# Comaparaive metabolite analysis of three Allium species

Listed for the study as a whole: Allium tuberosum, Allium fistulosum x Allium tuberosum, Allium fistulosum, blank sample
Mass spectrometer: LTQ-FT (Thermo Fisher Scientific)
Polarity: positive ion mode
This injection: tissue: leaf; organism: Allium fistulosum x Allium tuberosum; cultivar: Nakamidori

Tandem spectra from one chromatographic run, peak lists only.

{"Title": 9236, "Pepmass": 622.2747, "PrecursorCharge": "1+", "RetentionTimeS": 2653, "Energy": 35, "peak_list": {"561.2527": 100,"562.2807": 46,"589.2669": 10,"593.3102": 25,"594.3093": 13}}

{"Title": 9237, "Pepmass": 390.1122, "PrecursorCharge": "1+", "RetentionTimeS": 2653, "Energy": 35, "peak_list": {"275.9614": 9,"284.0351": 29,"296.9875": 15,"297.9576": 73,"308.0288": 100,"319.3828": 17,"321.9349": 62,"331.2617": 8,"347.3547": 12,"371.3853": 33,"372.2356": 46,"374.1519": 19,"375.0850": 22,"376.1765": 21}}

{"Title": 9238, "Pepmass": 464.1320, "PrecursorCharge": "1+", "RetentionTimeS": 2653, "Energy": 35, "peak_list": {"192.9182": 24,"193.9880": 34,"195.0673": 100,"207.0468": 24,"208.0999": 13,"209.0788": 60,"211.1777": 28,"223.2076": 11,"427.5175": 18,"428.4876": 11,"435.3198": 14,"445.1397": 46,"446.2865": 34,"449.1184": 16}}

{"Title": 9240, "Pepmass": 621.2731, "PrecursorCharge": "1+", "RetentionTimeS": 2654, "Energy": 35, "peak_list": {"533.3228": 4,"561.2822": 100,"562.3316": 21,"589.2377": 11,"593.2668": 28,"594.3197": 6}}

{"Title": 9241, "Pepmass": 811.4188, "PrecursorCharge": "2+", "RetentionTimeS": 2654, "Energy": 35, "peak_list": {"665.9969": 11,"680.1127": 46,"681.0592": 12,"722.6777": 15,"736.6047": 100,"737.4764": 24,"787.8489": 11,"788.6523": 11,"793.1296": 6,"802.1169": 7,"1065.5010": 6,"1164.6122": 17,"1165.5387": 12,"1221.5356": 8}}

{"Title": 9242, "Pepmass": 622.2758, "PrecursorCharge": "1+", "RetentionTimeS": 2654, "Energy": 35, "peak_list": {"561.2526": 100,"562.2515": 50,"563.2664": 5,"589.2919": 11,"590.2576": 5,"593.2698": 28,"594.2877": 14}}

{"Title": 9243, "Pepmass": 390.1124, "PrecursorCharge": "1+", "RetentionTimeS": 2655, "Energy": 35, "peak_list": {"137.0624": 16,"164.1456": 16,"165.0808": 11,"249.7673": 21,"254.7973": 11,"308.1610": 66,"319.1917": 13,"324.3339": 8,"332.3414": 8,"348.7754": 9,"371.3257": 19,"372.4261": 36,"375.1152": 100,"376.0707": 23}}

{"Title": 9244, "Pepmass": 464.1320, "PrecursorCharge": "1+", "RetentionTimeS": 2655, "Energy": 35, "peak_list": {"193.1347": 45,"194.1060": 48,"195.0607": 100,"208.2114": 47,"209.0690": 85,"210.0259": 21,"211.0227": 17,"260.2778": 12,"315.3839": 14,"428.7845": 17,"435.3215": 17,"445.3932": 99,"446.2721": 43,"448.6655": 14}}

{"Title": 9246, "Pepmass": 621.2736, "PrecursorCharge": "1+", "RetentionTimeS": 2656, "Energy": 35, "peak_list": {"533.3052": 5,"561.3041": 100,"562.2700": 19,"589.1938": 9,"593.3228": 26,"594.3680": 6}}

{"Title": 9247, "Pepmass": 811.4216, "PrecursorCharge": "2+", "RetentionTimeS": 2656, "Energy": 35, "peak_list": {"665.9968": 12,"679.9173": 29,"680.6408": 30,"722.6021": 13,"736.6083": 100,"737.5571": 15,"787.7819": 14,"788.5173": 13,"793.0989": 9,"1065.4922": 7,"1164.5273": 16,"1165.5771": 11,"1221.5664": 8,"1222.5562": 4}}

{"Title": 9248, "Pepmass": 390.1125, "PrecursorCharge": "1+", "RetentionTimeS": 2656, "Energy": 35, "peak_list": {"137.0079": 24,"191.9900": 13,"298.3229": 15,"307.9886": 100,"343.7631": 17,"346.1754": 12,"347.2480": 22,"361.6644": 16,"371.3138": 33,"372.2510": 45,"374.2754": 38,"375.2112": 55,"376.1634": 42,"380.7196": 31}}

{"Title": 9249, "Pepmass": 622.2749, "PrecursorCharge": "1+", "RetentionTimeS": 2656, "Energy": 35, "peak_list": {"533.2980": 5,"561.2479": 100,"562.2717": 54,"563.3641": 4,"589.2607": 10,"590.2476": 6,"593.2612": 28,"594.2839": 16}}

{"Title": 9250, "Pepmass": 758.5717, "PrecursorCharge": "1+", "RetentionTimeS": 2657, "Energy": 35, "peak_list": {"483.2261": 18,"484.1914": 16,"496.3751": 73,"502.3689": 100,"518.0627": 22,"543.6140": 32,"568.2891": 15,"575.2928": 26,"610.2695": 22,"617.6226": 27,"705.4404": 48,"739.9280": 69,"740.7285": 27,"742.1066": 21}}

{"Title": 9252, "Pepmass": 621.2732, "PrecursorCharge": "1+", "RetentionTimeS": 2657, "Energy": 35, "peak_list": {"533.2768": 5,"561.2430": 100,"562.2673": 20,"589.2875": 10,"593.2593": 28,"594.3422": 7}}

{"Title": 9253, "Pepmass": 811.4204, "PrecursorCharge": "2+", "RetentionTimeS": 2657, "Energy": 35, "peak_list": {"665.7855": 7,"666.5691": 7,"680.0739": 46,"681.0165": 11,"722.6073": 11,"736.5829": 100,"737.5291": 19,"788.1310": 21,"793.5634": 7,"801.7628": 6,"1065.4110": 7,"1164.5081": 16,"1165.5227": 11,"1221.5872": 6}}

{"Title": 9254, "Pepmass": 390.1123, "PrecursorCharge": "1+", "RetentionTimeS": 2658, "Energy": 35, "peak_list": {"137.1027": 27,"284.1581": 13,"293.0825": 13,"308.0578": 100,"319.2194": 17,"340.1672": 19,"346.1339": 22,"349.3412": 15,"358.1517": 12,"362.0936": 24,"372.3189": 55,"374.3240": 13,"375.1517": 46,"376.1348": 27}}

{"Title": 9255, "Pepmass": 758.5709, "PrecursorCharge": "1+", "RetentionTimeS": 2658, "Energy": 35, "peak_list": {"429.0269": 23,"441.7377": 34,"477.0391": 38,"496.3314": 100,"502.4042": 74,"517.0356": 25,"517.8671": 18,"575.5413": 28,"617.3437": 19,"694.4589": 25,"705.4680": 20,"720.2587": 31,"740.1356": 80,"741.5840": 47}}

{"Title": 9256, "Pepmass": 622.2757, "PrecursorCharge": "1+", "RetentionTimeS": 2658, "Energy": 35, "peak_list": {"533.3710": 5,"561.3228": 100,"562.2843": 70,"563.2447": 8,"589.2646": 11,"590.2701": 6,"593.2825": 26,"594.3088": 23}}

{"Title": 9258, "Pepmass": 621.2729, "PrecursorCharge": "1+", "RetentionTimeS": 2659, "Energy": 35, "peak_list": {"533.3234": 5,"561.2798": 100,"562.2914": 18,"589.2446": 10,"593.3101": 28,"594.3754": 5}}

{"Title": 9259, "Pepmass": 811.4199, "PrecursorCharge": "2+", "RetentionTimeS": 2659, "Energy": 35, "peak_list": {"666.1247": 24,"679.8273": 40,"680.4781": 47,"722.6505": 23,"736.3488": 100,"737.0859": 86,"788.0858": 30,"793.6697": 16,"802.0967": 8,"1065.5316": 10,"1164.5857": 23,"1165.5822": 14,"1221.5750": 13,"1222.5901": 9}}

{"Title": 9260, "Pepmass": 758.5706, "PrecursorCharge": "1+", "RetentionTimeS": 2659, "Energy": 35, "peak_list": {"322.2822": 51,"478.3096": 87,"496.3699": 83,"502.3873": 78,"517.9706": 27,"528.5726": 29,"529.6757": 35,"569.4172": 36,"573.9301": 36,"617.2365": 45,"687.6509": 44,"726.6258": 34,"740.3837": 100,"742.1913": 38}}

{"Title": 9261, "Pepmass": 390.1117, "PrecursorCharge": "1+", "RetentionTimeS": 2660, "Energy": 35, "peak_list": {"137.1350": 23,"164.1174": 67,"165.0692": 53,"224.0899": 34,"266.9236": 22,"307.9958": 100,"322.0453": 41,"346.6620": 42,"347.3533": 42,"371.2790": 65,"372.2106": 48,"373.7740": 33,"375.3802": 29,"380.8109": 44}}

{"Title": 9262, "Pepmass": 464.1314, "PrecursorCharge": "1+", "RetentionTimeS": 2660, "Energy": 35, "peak_list": {"194.2055": 35,"194.9889": 100,"208.1451": 33,"209.1355": 88,"210.1624": 19,"356.1128": 18,"408.1718": 19,"418.2353": 17,"420.6507": 20,"431.2303": 16,"442.2302": 16,"445.5194": 53,"446.4013": 40,"454.9023": 21}}

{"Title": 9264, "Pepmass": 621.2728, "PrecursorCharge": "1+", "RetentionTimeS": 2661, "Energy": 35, "peak_list": {"533.3094": 4,"561.2891": 100,"562.3555": 18,"589.2371": 11,"593.3346": 30,"594.3132": 6}}

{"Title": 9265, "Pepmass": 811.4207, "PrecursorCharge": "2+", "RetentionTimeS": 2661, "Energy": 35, "peak_list": {"665.8619": 8,"679.8082": 25,"680.5029": 31,"722.6841": 11,"727.9339": 6,"736.6094": 100,"737.5264": 15,"787.9548": 12,"788.5813": 7,"793.6496": 7,"802.0462": 6,"1065.4259": 6,"1164.5637": 15,"1165.6050": 10}}

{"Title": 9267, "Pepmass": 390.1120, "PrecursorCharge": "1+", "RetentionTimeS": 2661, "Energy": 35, "peak_list": {"137.1191": 39,"164.0360": 41,"165.0766": 62,"290.3139": 17,"307.9951": 100,"322.0887": 20,"331.1015": 27,"347.2605": 29,"348.4138": 26,"362.4059": 43,"371.7580": 80,"372.3721": 55,"374.2587": 20,"375.3050": 92}}

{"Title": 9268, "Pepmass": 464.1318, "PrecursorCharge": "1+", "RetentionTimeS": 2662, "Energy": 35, "peak_list": {"179.1491": 15,"193.1150": 35,"195.0572": 100,"207.1455": 20,"208.1903": 19,"209.1514": 75,"209.9818": 27,"213.0896": 10,"309.2474": 15,"352.1751": 13,"405.4081": 13,"445.4239": 42,"446.3008": 29,"449.2047": 16}}

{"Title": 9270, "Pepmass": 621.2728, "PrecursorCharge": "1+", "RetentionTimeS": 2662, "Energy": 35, "peak_list": {"533.3265": 4,"561.2706": 100,"562.2622": 19,"589.2579": 10,"593.2925": 26,"594.4269": 7}}

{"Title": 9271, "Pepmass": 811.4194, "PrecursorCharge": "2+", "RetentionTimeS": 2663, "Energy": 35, "peak_list": {"666.0323": 19,"680.1057": 85,"681.1227": 14,"722.4136": 12,"723.1495": 14,"736.3047": 86,"737.0159": 100,"788.1222": 29,"793.7182": 12,"801.7246": 11,"1065.4106": 11,"1164.5636": 28,"1165.5813": 14,"1221.5154": 10}}

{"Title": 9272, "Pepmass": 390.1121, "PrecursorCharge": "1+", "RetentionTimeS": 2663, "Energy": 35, "peak_list": {"137.0177": 28,"164.1970": 29,"165.1633": 21,"308.0501": 100,"319.2673": 19,"321.8639": 28,"337.1001": 24,"347.1836": 39,"348.2632": 23,"361.0221": 19,"366.7716": 16,"371.7337": 66,"372.3985": 37,"375.0612": 74}}

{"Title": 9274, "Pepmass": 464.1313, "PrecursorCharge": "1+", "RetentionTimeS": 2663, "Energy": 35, "peak_list": {"193.1437": 39,"193.9978": 40,"195.0334": 100,"207.1043": 25,"209.0660": 32,"211.1104": 19,"226.8480": 18,"310.8678": 14,"362.3489": 23,"427.8892": 14,"432.8583": 30,"445.6938": 46,"446.4226": 43,"449.0388": 29}}

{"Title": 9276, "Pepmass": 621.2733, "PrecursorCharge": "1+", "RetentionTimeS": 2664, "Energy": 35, "peak_list": {"533.3178": 4,"561.2889": 100,"562.3155": 20,"589.2883": 10,"593.2580": 29,"594.2900": 5}}

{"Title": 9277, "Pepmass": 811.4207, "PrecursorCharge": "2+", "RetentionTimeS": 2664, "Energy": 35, "peak_list": {"665.8085": 9,"666.5925": 6,"680.0737": 50,"681.0105": 11,"722.6193": 14,"736.5795": 100,"737.5259": 19,"788.1187": 21,"793.1902": 8,"801.6649": 8,"1065.5251": 7,"1164.5275": 18,"1165.5457": 9,"1221.6064": 6}}

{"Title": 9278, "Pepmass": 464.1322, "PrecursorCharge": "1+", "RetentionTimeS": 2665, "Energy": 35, "peak_list": {"193.0805": 65,"193.8105": 16,"195.0251": 100,"208.1846": 58,"209.1291": 85,"211.1303": 19,"226.9159": 18,"272.8110": 34,"288.1078": 14,"401.2901": 15,"427.9768": 20,"445.3451": 63,"446.4277": 74,"449.1319": 16}}

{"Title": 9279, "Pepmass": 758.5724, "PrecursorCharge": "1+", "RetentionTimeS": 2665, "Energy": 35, "peak_list": {"281.0477": 13,"341.0302": 16,"395.2238": 12,"478.4872": 34,"496.4011": 46,"502.3940": 100,"505.1371": 18,"553.9722": 13,"558.7462": 17,"598.1104": 21,"696.5801": 14,"710.5384": 12,"730.4080": 11,"740.7068": 11}}

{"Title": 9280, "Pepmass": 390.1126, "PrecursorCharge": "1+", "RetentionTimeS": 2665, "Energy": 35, "peak_list": {"153.0922": 21,"164.0772": 47,"165.1064": 22,"278.8358": 21,"308.1259": 100,"319.3596": 21,"330.7330": 18,"342.1963": 20,"371.2471": 46,"372.3014": 66,"374.3236": 22,"375.1634": 42,"375.9824": 17,"388.1112": 15}}

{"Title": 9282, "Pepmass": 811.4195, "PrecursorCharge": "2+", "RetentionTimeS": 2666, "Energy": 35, "peak_list": {"666.1309": 14,"679.8012": 41,"680.5628": 47,"722.6310": 21,"736.3116": 89,"737.0637": 100,"788.0757": 30,"788.9239": 10,"793.5638": 13,"801.8716": 11,"1065.4207": 8,"1164.5747": 26,"1165.5771": 16,"1221.5029": 9}}

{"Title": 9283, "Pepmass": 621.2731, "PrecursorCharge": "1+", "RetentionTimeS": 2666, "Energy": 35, "peak_list": {"533.2731": 4,"561.2644": 100,"562.2490": 21,"589.2744": 10,"593.2401": 29,"594.2874": 7}}

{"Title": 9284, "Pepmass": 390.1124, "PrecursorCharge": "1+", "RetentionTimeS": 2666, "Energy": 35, "peak_list": {"137.1372": 47,"164.0438": 55,"307.8598": 100,"319.2701": 17,"322.1421": 26,"334.8267": 21,"347.0075": 35,"351.6748": 17,"371.2763": 33,"372.3032": 58,"373.2476": 18,"374.1823": 17,"375.4096": 66,"380.1597": 18}}

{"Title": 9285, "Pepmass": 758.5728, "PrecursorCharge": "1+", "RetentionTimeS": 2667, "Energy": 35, "peak_list": {"281.0600": 24,"376.4124": 15,"478.3626": 24,"496.3554": 26,"502.4727": 100,"558.2070": 21,"568.4210": 13,"575.4722": 20,"617.4788": 14,"660.2403": 24,"678.3538": 14,"687.4116": 21,"722.8740": 16,"739.7408": 14}}

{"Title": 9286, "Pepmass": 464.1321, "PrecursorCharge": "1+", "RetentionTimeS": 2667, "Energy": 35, "peak_list": {"192.9587": 22,"193.8710": 17,"194.9897": 100,"207.1571": 12,"209.0635": 62,"226.8850": 16,"236.2079": 11,"420.7246": 12,"434.4403": 14,"435.6831": 17,"443.1352": 11,"445.3735": 44,"446.3123": 10,"448.7833": 12}}

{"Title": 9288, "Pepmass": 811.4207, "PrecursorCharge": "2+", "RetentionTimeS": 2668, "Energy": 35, "peak_list": {"666.1597": 13,"680.0989": 46,"681.0209": 11,"722.6339": 13,"727.6534": 5,"736.5905": 100,"737.5119": 19,"788.1179": 19,"793.1398": 6,"801.7068": 5,"1065.5000": 8,"1164.5430": 16,"1165.5686": 10,"1221.6394": 6}}

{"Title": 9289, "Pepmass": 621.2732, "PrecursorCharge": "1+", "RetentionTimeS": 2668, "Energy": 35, "peak_list": {"533.2756": 5,"561.3086": 100,"562.2535": 15,"589.2566": 10,"593.3134": 28,"594.3315": 6}}

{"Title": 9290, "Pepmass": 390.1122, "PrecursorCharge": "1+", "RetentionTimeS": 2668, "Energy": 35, "peak_list": {"149.0122": 30,"163.9741": 14,"281.9255": 16,"297.2202": 18,"298.0795": 80,"307.8918": 100,"319.1525": 17,"322.0499": 25,"341.3202": 12,"348.2953": 36,"349.2839": 29,"372.3286": 22,"375.2303": 29,"381.4631": 25}}

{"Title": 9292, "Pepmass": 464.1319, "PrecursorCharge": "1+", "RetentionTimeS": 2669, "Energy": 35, "peak_list": {"192.9902": 22,"194.1935": 62,"195.0419": 100,"196.1542": 13,"207.0381": 25,"208.1758": 19,"209.1392": 85,"211.0418": 21,"366.2583": 13,"420.2037": 16,"428.1374": 13,"436.3847": 19,"437.2252": 17,"446.3819": 33}}

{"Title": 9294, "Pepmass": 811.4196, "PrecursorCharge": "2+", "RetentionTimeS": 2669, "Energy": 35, "peak_list": {"665.8062": 8,"666.6284": 7,"679.8439": 25,"680.4956": 33,"722.5983": 10,"727.6255": 6,"736.6216": 100,"737.5347": 13,"788.0974": 17,"793.2078": 6,"1065.4016": 6,"1164.5925": 12,"1165.5566": 10,"1221.5140": 5}}

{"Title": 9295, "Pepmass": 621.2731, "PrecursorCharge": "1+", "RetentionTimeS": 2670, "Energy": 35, "peak_list": {"561.2753": 100,"562.2770": 18,"589.2798": 9,"593.2690": 27,"594.2805": 7}}

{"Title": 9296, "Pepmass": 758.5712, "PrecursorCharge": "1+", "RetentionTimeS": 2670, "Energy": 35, "peak_list": {"241.2888": 24,"398.0225": 31,"443.9467": 25,"496.4995": 63,"502.3464": 100,"521.6072": 65,"553.4809": 45,"558.9739": 41,"584.7305": 30,"591.4468": 27,"686.2358": 37,"711.7844": 36,"740.2325": 95,"752.3474": 57}}

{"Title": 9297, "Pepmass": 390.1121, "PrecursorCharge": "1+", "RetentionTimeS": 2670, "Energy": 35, "peak_list": {"137.1627": 14,"164.1401": 33,"267.1475": 28,"279.1992": 20,"307.9352": 100,"319.2631": 27,"322.1071": 28,"334.2227": 14,"358.4388": 20,"371.4123": 36,"374.3161": 41,"374.9390": 24,"375.8221": 29,"380.4251": 19}}

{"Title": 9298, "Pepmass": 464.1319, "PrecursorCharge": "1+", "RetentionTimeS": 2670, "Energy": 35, "peak_list": {"193.0765": 32,"194.1904": 34,"194.9768": 100,"207.1490": 16,"208.2550": 26,"209.1570": 59,"210.1024": 13,"211.1506": 34,"226.9731": 15,"427.8764": 18,"436.3099": 12,"445.2692": 66,"446.4088": 46,"448.4842": 13}}

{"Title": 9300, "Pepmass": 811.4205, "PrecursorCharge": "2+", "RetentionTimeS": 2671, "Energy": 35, "peak_list": {"666.0484": 13,"680.0836": 49,"681.1733": 8,"722.4138": 7,"723.1085": 7,"727.7988": 5,"736.5663": 100,"737.5081": 20,"788.1290": 20,"793.2039": 7,"1065.4893": 7,"1164.5774": 17,"1165.5172": 10,"1221.5587": 8}}

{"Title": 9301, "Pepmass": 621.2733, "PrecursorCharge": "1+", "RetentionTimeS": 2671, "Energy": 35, "peak_list": {"533.2584": 5,"561.2825": 100,"562.2608": 16,"589.2558": 9,"593.2687": 28,"594.2423": 5}}

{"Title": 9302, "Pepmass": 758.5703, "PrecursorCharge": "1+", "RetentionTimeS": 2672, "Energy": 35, "peak_list": {"478.3695": 100,"496.1335": 40,"501.7292": 29,"502.5257": 49,"505.9834": 25,"520.1553": 46,"562.0931": 24,"575.3091": 42,"617.2102": 51,"714.9424": 41,"722.0377": 56,"735.3157": 27,"739.9993": 44,"744.8299": 29}}

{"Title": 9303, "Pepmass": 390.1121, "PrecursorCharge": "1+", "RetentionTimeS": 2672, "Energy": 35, "peak_list": {"165.2032": 13,"234.2942": 13,"266.0340": 11,"307.9725": 100,"321.9490": 27,"346.1113": 34,"347.3523": 14,"361.3537": 17,"371.3567": 30,"372.2260": 45,"374.1790": 12,"375.2038": 51,"376.1974": 22,"380.8831": 12}}

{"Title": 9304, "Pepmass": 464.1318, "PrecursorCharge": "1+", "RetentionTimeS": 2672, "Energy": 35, "peak_list": {"148.9624": 9,"193.0139": 27,"194.1778": 31,"195.1923": 72,"196.1752": 16,"209.0049": 100,"210.1540": 14,"211.1530": 17,"227.1705": 15,"415.4639": 9,"425.2639": 8,"427.9743": 23,"446.2780": 25,"448.8035": 12}}

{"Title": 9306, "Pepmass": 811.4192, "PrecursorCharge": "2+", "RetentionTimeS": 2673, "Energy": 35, "peak_list": {"665.7565": 9,"666.4872": 8,"680.0751": 46,"681.0099": 9,"722.6627": 12,"736.5930": 100,"737.4833": 21,"788.1231": 18,"793.2175": 8,"801.6380": 6,"1065.5261": 6,"1164.6028": 18,"1165.5607": 10,"1221.5537": 7}}

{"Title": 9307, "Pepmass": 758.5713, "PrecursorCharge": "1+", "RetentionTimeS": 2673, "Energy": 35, "peak_list": {"428.9695": 20,"455.4191": 18,"478.5234": 45,"496.3472": 94,"502.5051": 100,"518.1158": 15,"535.1301": 27,"547.5195": 29,"561.0623": 24,"575.5684": 22,"685.9077": 15,"700.6042": 26,"715.1496": 38,"740.1132": 38}}

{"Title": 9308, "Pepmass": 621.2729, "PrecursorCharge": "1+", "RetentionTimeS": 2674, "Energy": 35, "peak_list": {"533.3083": 4,"561.2820": 100,"562.2592": 21,"589.2122": 11,"593.2978": 29,"594.3596": 5}}

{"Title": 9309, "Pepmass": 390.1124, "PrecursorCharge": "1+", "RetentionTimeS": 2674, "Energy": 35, "peak_list": {"137.0311": 32,"164.1466": 39,"165.2052": 20,"255.2198": 21,"267.1699": 25,"268.3001": 19,"307.9547": 100,"321.9772": 39,"344.1086": 24,"348.9533": 43,"371.4090": 32,"372.3777": 76,"375.2769": 30,"376.0152": 35}}

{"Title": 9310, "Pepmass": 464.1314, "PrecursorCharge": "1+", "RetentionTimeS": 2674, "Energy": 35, "peak_list": {"192.9181": 49,"194.0430": 30,"195.0667": 97,"209.1377": 100,"210.0841": 17,"211.0567": 16,"211.8959": 12,"224.9427": 13,"325.1840": 19,"422.3539": 17,"427.4230": 14,"445.1499": 75,"446.3908": 38,"449.0274": 35}}

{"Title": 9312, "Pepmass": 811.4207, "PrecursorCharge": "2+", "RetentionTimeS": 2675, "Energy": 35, "peak_list": {"666.4696": 8,"679.8942": 34,"680.5012": 13,"681.1390": 9,"722.6232": 13,"736.5943": 100,"737.5168": 20,"787.8906": 9,"788.6207": 12,"793.1437": 8,"1065.5314": 8,"1164.4768": 17,"1165.4915": 12,"1221.6333": 8}}

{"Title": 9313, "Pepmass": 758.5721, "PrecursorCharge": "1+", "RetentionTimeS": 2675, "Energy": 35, "peak_list": {"426.9565": 20,"478.3497": 76,"496.3676": 69,"502.3738": 100,"520.2573": 15,"575.4342": 10,"585.1235": 14,"599.4901": 11,"666.6575": 12,"702.7216": 16,"722.2964": 13,"723.6023": 14,"740.3470": 45,"740.9699": 18}}

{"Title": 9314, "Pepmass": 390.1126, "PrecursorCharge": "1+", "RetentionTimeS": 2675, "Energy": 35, "peak_list": {"137.1206": 29,"164.1299": 16,"165.0954": 28,"251.0193": 13,"293.6852": 17,"308.0676": 100,"309.2563": 16,"319.2781": 17,"322.0849": 30,"344.7345": 16,"347.2672": 20,"371.2508": 18,"372.3313": 60,"374.7434": 28}}

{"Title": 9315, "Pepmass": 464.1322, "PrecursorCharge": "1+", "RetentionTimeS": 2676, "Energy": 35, "peak_list": {"191.0036": 14,"193.0620": 28,"194.1846": 32,"195.1180": 54,"209.0683": 100,"209.9240": 18,"211.0429": 14,"213.0343": 12,"371.2498": 14,"418.0229": 10,"445.3406": 52,"446.3022": 15,"449.2945": 17,"454.6572": 26}}

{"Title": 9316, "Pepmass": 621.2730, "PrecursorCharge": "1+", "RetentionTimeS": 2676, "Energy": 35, "peak_list": {"533.2475": 5,"561.3149": 100,"562.2899": 21,"589.2989": 10,"593.3292": 27,"594.3942": 7}}

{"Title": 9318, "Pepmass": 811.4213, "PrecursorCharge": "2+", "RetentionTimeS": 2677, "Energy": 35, "peak_list": {"665.8740": 7,"666.5595": 8,"679.8769": 27,"680.6082": 31,"722.6676": 13,"736.5808": 100,"737.5441": 13,"787.9356": 11,"788.6318": 11,"793.6650": 6,"801.6862": 7,"1065.4506": 6,"1164.6119": 16,"1165.5686": 7}}

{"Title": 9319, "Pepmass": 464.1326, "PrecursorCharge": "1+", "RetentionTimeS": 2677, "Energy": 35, "peak_list": {"192.9696": 50,"193.8898": 36,"194.9690": 100,"207.1615": 25,"208.0906": 22,"209.1183": 100,"210.9355": 17,"418.2575": 22,"428.2370": 21,"437.7284": 23,"441.4717": 18,"445.4261": 66,"446.3551": 50,"449.1505": 14}}

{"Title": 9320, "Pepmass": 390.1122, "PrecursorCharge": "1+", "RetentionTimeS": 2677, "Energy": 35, "peak_list": {"137.1194": 54,"164.0073": 24,"165.0789": 26,"267.1752": 20,"308.0966": 100,"319.2771": 41,"347.1508": 22,"348.3110": 23,"371.0043": 32,"372.2834": 36,"374.2238": 31,"375.1126": 30,"376.0149": 27,"388.2302": 26}}

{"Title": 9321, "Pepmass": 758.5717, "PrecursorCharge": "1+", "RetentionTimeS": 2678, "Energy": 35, "peak_list": {"266.8871": 24,"387.0304": 21,"415.3870": 21,"458.4180": 19,"478.3610": 50,"496.3911": 48,"502.2473": 100,"666.4398": 40,"671.3971": 21,"674.4503": 19,"705.1855": 24,"739.4761": 22,"740.3626": 38,"742.2305": 29}}

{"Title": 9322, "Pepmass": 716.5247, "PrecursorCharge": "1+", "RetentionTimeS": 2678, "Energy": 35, "peak_list": {"575.3725": 100}}

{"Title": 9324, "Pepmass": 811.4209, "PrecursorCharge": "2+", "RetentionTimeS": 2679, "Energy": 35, "peak_list": {"666.0648": 13,"680.1170": 55,"681.0406": 8,"722.3437": 6,"722.9808": 6,"736.6109": 100,"737.5336": 13,"788.0956": 17,"793.4483": 7,"801.6793": 5,"1065.4470": 7,"1164.5500": 17,"1165.5383": 9,"1221.5657": 6}}

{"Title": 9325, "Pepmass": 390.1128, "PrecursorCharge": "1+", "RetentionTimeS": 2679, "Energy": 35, "peak_list": {"137.0474": 53,"166.1181": 13,"267.1664": 24,"283.1531": 18,"307.3681": 28,"308.2173": 100,"319.3216": 44,"321.9656": 17,"352.8554": 15,"371.2341": 44,"372.3470": 62,"374.3655": 29,"375.2092": 14,"376.2672": 15}}

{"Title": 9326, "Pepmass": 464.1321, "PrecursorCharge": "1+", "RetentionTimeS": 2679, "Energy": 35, "peak_list": {"193.0446": 31,"193.9757": 12,"194.8970": 59,"208.0289": 13,"209.0629": 100,"309.1248": 12,"324.1187": 10,"369.1106": 9,"391.4245": 10,"441.0740": 10,"445.4395": 55,"446.2475": 16,"449.0300": 9,"454.3683": 16}}

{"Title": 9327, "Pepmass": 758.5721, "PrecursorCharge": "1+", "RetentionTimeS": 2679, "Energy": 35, "peak_list": {"411.0248": 24,"429.0563": 51,"478.4498": 80,"496.1926": 83,"502.3483": 85,"505.3726": 35,"520.2153": 31,"533.4178": 36,"575.4240": 27,"652.4175": 36,"698.8187": 47,"726.2635": 25,"730.7937": 35,"740.0011": 100}}

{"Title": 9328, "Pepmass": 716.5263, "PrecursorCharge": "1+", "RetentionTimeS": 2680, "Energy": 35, "peak_list": {"575.4085": 100}}

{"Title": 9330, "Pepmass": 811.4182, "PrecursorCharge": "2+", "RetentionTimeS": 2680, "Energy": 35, "peak_list": {"665.8420": 7,"666.5318": 10,"680.0749": 52,"680.9907": 11,"723.0701": 9,"736.5916": 100,"737.5066": 19,"787.8385": 9,"788.5988": 11,"793.0911": 6,"801.8732": 9,"1065.4712": 8,"1164.5546": 18,"1165.5332": 11}}

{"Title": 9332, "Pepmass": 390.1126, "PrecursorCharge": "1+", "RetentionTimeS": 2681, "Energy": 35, "peak_list": {"163.8083": 22,"164.9642": 44,"207.9913": 22,"267.1703": 41,"308.0318": 100,"332.3742": 47,"336.3935": 25,"347.2883": 31,"355.0251": 35,"363.8725": 26,"371.3766": 79,"372.3170": 53,"373.0396": 28,"375.0530": 30}}

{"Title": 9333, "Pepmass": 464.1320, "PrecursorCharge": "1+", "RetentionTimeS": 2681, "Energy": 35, "peak_list": {"192.2246": 14,"193.0460": 30,"195.1826": 73,"196.0871": 18,"207.1351": 11,"208.2284": 24,"209.1709": 100,"371.6792": 11,"419.1870": 12,"427.9685": 24,"439.1648": 11,"445.3197": 54,"446.2763": 45,"447.6502": 13}}

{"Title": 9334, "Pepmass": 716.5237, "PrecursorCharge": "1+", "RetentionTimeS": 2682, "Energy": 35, "peak_list": {"575.3924": 100}}

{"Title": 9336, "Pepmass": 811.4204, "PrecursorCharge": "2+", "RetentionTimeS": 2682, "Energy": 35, "peak_list": {"665.7228": 5,"666.3478": 6,"680.1119": 51,"681.0295": 8,"722.6196": 13,"736.6141": 100,"737.4673": 16,"788.1057": 16,"793.2968": 7,"802.1218": 5,"1065.4646": 6,"1164.5691": 16,"1165.5342": 10,"1221.5831": 6}}

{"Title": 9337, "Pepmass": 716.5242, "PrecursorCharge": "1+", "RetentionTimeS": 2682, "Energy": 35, "peak_list": {"575.4442": 100}}

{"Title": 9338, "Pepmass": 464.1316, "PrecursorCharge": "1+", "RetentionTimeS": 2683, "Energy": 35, "peak_list": {"182.0395": 15,"193.0023": 21,"195.1120": 100,"196.1222": 15,"209.2668": 16,"226.0638": 18,"417.9780": 16,"428.0388": 30,"441.2422": 18,"442.0277": 16,"443.3432": 14,"445.3674": 63,"446.2400": 29,"447.3015": 17}}

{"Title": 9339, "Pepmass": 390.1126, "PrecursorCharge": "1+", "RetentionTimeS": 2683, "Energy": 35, "peak_list": {"137.0813": 38,"137.9903": 14,"164.1607": 33,"165.0816": 30,"268.0745": 15,"283.7320": 36,"293.3121": 12,"308.0258": 100,"319.2707": 15,"321.9641": 17,"362.3690": 15,"372.2422": 22,"374.8825": 28,"376.0724": 23}}

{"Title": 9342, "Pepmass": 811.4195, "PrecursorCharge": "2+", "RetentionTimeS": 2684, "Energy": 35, "peak_list": {"666.0842": 11,"680.0853": 48,"680.9924": 11,"722.3102": 7,"723.1187": 9,"736.5747": 100,"737.4725": 19,"788.1340": 20,"793.6276": 8,"801.7205": 6,"1065.4768": 7,"1164.5527": 18,"1165.5995": 8,"1221.5889": 7}}

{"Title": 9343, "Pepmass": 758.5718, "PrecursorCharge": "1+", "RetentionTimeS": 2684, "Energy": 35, "peak_list": {"281.0063": 24,"443.0542": 28,"478.3179": 69,"490.2311": 35,"502.4407": 100,"516.3306": 39,"518.3185": 55,"575.5584": 48,"586.4905": 26,"663.3585": 26,"684.5402": 27,"700.9891": 23,"712.6545": 24,"740.7986": 26}}

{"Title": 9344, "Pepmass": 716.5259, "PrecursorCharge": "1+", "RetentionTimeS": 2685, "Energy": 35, "peak_list": {"575.4004": 100}}

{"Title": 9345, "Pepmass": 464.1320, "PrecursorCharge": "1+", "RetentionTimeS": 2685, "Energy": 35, "peak_list": {"193.1146": 24,"195.1310": 54,"207.1465": 11,"208.0495": 15,"209.0641": 100,"210.0599": 13,"211.0936": 16,"323.8159": 13,"371.4212": 11,"414.2678": 13,"428.1629": 11,"441.3229": 11,"445.3911": 53,"446.2967": 43}}

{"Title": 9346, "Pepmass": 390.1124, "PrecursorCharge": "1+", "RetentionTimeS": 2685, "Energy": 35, "peak_list": {"137.1636": 46,"164.1356": 51,"222.1518": 20,"268.1381": 18,"297.2111": 16,"304.9139": 16,"308.0134": 100,"347.2369": 26,"348.1528": 15,"371.2783": 30,"372.2068": 50,"375.0800": 30,"375.9682": 22,"381.2591": 12}}

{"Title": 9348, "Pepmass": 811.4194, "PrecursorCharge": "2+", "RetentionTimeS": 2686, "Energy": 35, "peak_list": {"665.7512": 8,"666.5756": 9,"680.0639": 52,"681.0136": 10,"722.6428": 12,"736.5698": 100,"737.5187": 20,"788.1702": 19,"793.1796": 9,"801.6223": 5,"1065.4349": 8,"1164.5864": 17,"1165.5662": 10,"1221.5939": 6}}

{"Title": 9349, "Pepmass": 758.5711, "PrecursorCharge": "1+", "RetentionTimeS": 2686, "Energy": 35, "peak_list": {"379.2795": 25,"466.2795": 35,"496.3441": 99,"502.2495": 100,"518.1542": 28,"532.9807": 19,"561.9174": 45,"575.4021": 25,"673.3041": 19,"702.2416": 29,"725.8870": 23,"740.4899": 53,"743.0041": 19,"748.5578": 25}}

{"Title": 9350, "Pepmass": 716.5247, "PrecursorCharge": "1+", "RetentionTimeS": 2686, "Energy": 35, "peak_list": {"574.8144": 12,"575.4814": 100}}
